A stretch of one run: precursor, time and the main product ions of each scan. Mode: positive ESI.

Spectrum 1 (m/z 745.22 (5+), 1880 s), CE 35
520.199   513 | 576.331   860 | 610.266   268 | 632.338   1000 | 666.301   658 | 688.307   288 | 722.251   804 | 779.524   376 | 780.215   260 | 863.688   826 | 914.741   889 | 998.737   985 | 1082.588   326 | 1924.581   519 | 1943.084   287 | 1977.012   350 | 1994.435   422 | 1998.092   448

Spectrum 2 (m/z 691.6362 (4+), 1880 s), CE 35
609.213   353 | 641.481   304 | 864.233   434 | 884.125   511 | 1516.668   920 | 1869.188   411 | 1888.689   583 | 1900.661   606 | 1906.620   443 | 1910.902   488 | 1921.002   1000 | 1931.377   727 | 1940.529   422 | 1945.842   344 | 1975.562   335 | 1988.900   342 | 1989.677   588 | 1995.236   344

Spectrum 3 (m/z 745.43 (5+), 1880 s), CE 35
520.274   239 | 576.409   411 | 666.341   354 | 722.232   313 | 779.712   508 | 914.739   261 | 998.777   498 | 1889.992   864 | 1906.066   260 | 1922.786   737 | 1957.811   344 | 1965.762   260 | 1973.199   391 | 1977.561   469 | 1984.824   1000 | 1990.783   678 | 1991.980   227 | 1993.637   629

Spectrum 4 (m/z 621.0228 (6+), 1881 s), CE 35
474.507   270 | 498.825   125 | 516.411   165 | 520.320   218 | 576.286   812 | 610.374   294 | 632.428   305 | 666.333   136 | 830.656   543 | 914.586   327 | 915.336   348 | 1856.823   519 | 1902.634   355 | 1948.125   146 | 1954.395   1000 | 1984.736   155 | 1989.033   243 | 1995.578   363

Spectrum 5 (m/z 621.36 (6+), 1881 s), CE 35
464.249   139 | 474.361   192 | 498.658   129 | 516.436   176 | 520.283   204 | 554.119   160 | 576.211   1000 | 610.327   488 | 632.267   354 | 666.316   142 | 688.488   209 | 779.794   139 | 830.776   800 | 831.541   123 | 914.801   648 | 1952.395   107 | 1989.525   384 | 1999.723   117

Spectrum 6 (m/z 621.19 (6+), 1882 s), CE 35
456.660   146 | 464.258   92 | 474.603   320 | 498.766   126 | 516.422   199 | 520.292   155 | 554.221   93 | 576.313   1000 | 610.288   489 | 632.273   283 | 666.358   201 | 688.490   134 | 725.047   69 | 757.310   81 | 830.522   302 | 831.195   250 | 914.869   642 | 1806.094   107

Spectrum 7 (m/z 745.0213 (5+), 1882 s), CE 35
520.257   374 | 576.287   1000 | 632.318   597 | 666.380   730 | 695.796   348 | 722.411   491 | 778.216   221 | 779.799   639 | 863.756   606 | 914.893   719 | 998.632   581 | 999.343   537 | 1082.771   252 | 1083.430   187 | 1945.376   403 | 1951.417   558 | 1994.991   388 | 1995.605   870

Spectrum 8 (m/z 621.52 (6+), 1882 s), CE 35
474.472   376 | 498.792   198 | 516.401   198 | 520.385   241 | 576.357   1000 | 610.338   506 | 632.273   242 | 666.395   165 | 830.856   500 | 914.774   638 | 915.708   145 | 1849.582   231 | 1896.124   158 | 1963.061   579 | 1972.536   310 | 1976.926   462 | 1988.479   512 | 1996.049   787

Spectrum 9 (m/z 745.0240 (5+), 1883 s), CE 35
520.203   311 | 576.250   1000 | 610.335   229 | 632.374   905 | 666.283   510 | 688.554   180 | 695.653   187 | 722.350   737 | 779.512   465 | 780.131   200 | 863.845   620 | 914.611   711 | 915.277   240 | 998.797   906 | 1082.643   340 | 1083.345   223 | 1965.949   509 | 1997.416   661

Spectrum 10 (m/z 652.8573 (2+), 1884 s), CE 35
407.342   99 | 546.895   188 | 550.359   776 | 551.357   135 | 568.820   248 | 569.495   154 | 595.339   117 | 617.696   226 | 741.379   86 | 755.452   1000 | 756.468   361 | 762.616   75 | 898.517   259 | 899.616   98 | 995.603   201 | 996.696   75 | 1136.690   329 | 1137.788   171

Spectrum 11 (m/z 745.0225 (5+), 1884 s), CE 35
520.180   235 | 576.184   1000 | 632.440   899 | 666.156   525 | 722.341   843 | 778.530   139 | 780.003   699 | 863.736   527 | 914.676   914 | 998.839   979 | 1082.836   488 | 1950.784   727 | 1954.043   118 | 1959.738   140 | 1973.950   410 | 1985.705   120 | 1994.220   220 | 1998.198   257

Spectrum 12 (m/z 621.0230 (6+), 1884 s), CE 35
474.506   268 | 516.552   217 | 520.307   191 | 554.138   119 | 576.238   1000 | 610.342   374 | 632.438   209 | 666.317   207 | 688.118   107 | 725.122   115 | 830.731   512 | 914.817   684 | 915.552   139 | 1790.176   139 | 1910.182   160 | 1954.278   159 | 1997.089   420 | 1997.957   114

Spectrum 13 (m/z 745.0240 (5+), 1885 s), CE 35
520.326   166 | 576.281   468 | 610.199   169 | 632.242   283 | 666.218   214 | 722.438   217 | 863.754   312 | 914.792   286 | 998.803   272 | 1082.889   132 | 1844.494   666 | 1889.410   203 | 1902.004   275 | 1946.748   787 | 1985.392   749 | 1989.248   504 | 1991.450   191 | 1992.852   1000

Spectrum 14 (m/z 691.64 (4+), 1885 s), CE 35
576.566   61 | 608.979   74 | 663.059   76 | 735.627   94 | 832.488   109 | 884.012   73 | 1889.443   130 | 1892.562   198 | 1899.193   330 | 1908.441   1000 | 1937.520   85 | 1949.010   437 | 1963.579   98 | 1974.093   718 | 1989.949   86 | 1992.733   70 | 1993.971   232 | 1999.743   369

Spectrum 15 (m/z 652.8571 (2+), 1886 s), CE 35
407.392   96 | 547.135   263 | 550.484   805 | 551.452   150 | 568.945   318 | 595.459   175 | 596.089   117 | 617.750   129 | 738.167   135 | 739.345   69 | 755.462   1000 | 756.577   344 | 763.152   108 | 898.601   249 | 899.593   135 | 995.716   242 | 1136.739   271 | 1137.708   128

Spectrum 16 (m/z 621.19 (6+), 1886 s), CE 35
464.018   273 | 474.398   300 | 516.164   168 | 554.227   193 | 576.365   1000 | 610.262   357 | 632.181   225 | 666.205   214 | 688.496   163 | 830.696   689 | 914.844   712 | 1863.729   189 | 1927.217   180 | 1932.179   227 | 1944.495   165 | 1966.092   451 | 1976.847   564 | 1980.234   281

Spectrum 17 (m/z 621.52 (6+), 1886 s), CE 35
474.392   303 | 516.509   359 | 520.441   323 | 576.294   1000 | 576.924   360 | 610.336   587 | 632.179   234 | 666.339   260 | 830.484   526 | 831.206   501 | 914.663   440 | 915.310   472 | 1949.059   249 | 1962.646   229 | 1968.432   320 | 1974.069   282 | 1985.116   243 | 1987.669   231

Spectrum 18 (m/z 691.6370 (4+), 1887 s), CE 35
511.949   227 | 544.288   257 | 576.137   283 | 609.071   365 | 663.059   249 | 678.212   141 | 715.430   223 | 735.454   507 | 800.033   184 | 815.674   206 | 832.517   233 | 864.354   377 | 883.867   785 | 1025.494   444 | 1820.602   156 | 1859.419   1000 | 1978.510   216 | 1992.762   830

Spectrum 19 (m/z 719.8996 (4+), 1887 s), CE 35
592.163   215 | 624.658   313 | 656.964   308 | 691.586   397 | 773.027   654 | 805.421   210 | 837.963   297 | 921.544   1000 | 936.480   221 | 984.958   162 | 1753.469   219 | 1797.823   205 | 1944.214   177 | 1952.768   237 | 1960.952   257 | 1962.973   174 | 1975.144   224 | 1976.107   714

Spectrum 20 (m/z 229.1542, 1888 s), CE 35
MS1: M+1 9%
86.005   33 | 115.977   1000 | 132.065   21 | 183.125   183 | 210.976   65 | 223.247   10

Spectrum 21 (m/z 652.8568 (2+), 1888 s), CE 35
407.369   154 | 547.093   248 | 550.387   971 | 551.469   142 | 568.869   234 | 569.509   124 | 595.624   183 | 617.766   303 | 733.776   67 | 755.435   1000 | 756.489   393 | 760.020   74 | 788.376   67 | 898.634   260 | 899.593   93 | 995.571   205 | 1136.697   432 | 1137.636   206

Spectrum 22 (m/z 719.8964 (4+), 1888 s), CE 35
624.722   124 | 657.165   111 | 773.540   351 | 909.830   103 | 921.598   566 | 1853.855   265 | 1866.612   271 | 1941.091   277 | 1948.787   170 | 1952.139   430 | 1966.807   277 | 1968.582   236 | 1974.935   173 | 1983.048   188 | 1984.549   841 | 1987.397   373 | 1993.161   1000 | 1995.860   206

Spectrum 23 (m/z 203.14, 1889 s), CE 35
85.982   19 | 128.048   11 | 132.026   265 | 155.927   85 | 156.986   921 | 173.946   145 | 184.971   1000 | 186.023   32

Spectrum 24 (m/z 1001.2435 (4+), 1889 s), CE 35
791.124   127 | 837.199   282 | 887.611   118 | 928.474   413 | 980.855   57 | 1115.823   1000 | 1183.568   180 | 1237.550   132 | 1831.946   186 | 1851.672   52 | 1924.694   69 | 1931.354   59 | 1949.899   85 | 1963.593   44 | 1964.976   872 | 1985.733   183 | 1989.141   161 | 1995.666   201

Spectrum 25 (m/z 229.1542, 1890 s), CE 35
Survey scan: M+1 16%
69.928   396 | 85.958   23 | 115.952   1000 | 132.056   18 | 183.105   287 | 211.066   95

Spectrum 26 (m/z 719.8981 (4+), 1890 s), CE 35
560.055   144 | 592.383   254 | 604.394   148 | 624.685   486 | 628.622   262 | 656.865   204 | 689.124   146 | 689.774   208 | 691.585   503 | 773.124   551 | 805.528   523 | 837.809   374 | 870.024   196 | 921.575   1000 | 922.231   210 | 985.371   166 | 1914.005   136 | 1986.862   135

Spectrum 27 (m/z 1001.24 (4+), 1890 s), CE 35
837.046   187 | 887.958   163 | 928.411   359 | 1054.678   91 | 1115.885   696 | 1183.456   90 | 1833.872   66 | 1910.623   155 | 1942.244   72 | 1946.199   65 | 1966.052   68 | 1967.368   778 | 1969.331   76 | 1971.084   101 | 1975.024   162 | 1992.574   813 | 1997.008   118 | 1998.762   1000

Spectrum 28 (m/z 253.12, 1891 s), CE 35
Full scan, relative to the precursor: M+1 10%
120.092   11 | 165.991   1000 | 207.076   505 | 235.078   896

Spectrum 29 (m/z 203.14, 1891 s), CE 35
85.912   34 | 127.899   16 | 132.055   264 | 155.913   84 | 156.991   944 | 173.973   131 | 175.020   10 | 184.977   1000 | 186.081   38

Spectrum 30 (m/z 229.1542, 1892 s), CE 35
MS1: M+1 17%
67.977   15 | 69.946   465 | 86.005   70 | 115.928   1000 | 183.069   372 | 187.141   13 | 211.223   175 | 212.141   12

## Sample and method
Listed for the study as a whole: food metagenome, blank sample
Acquired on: LTQ-FT (Thermo Fisher Scientific)
Run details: organism: food metagenome; food: Pork sausage Vienna
Study: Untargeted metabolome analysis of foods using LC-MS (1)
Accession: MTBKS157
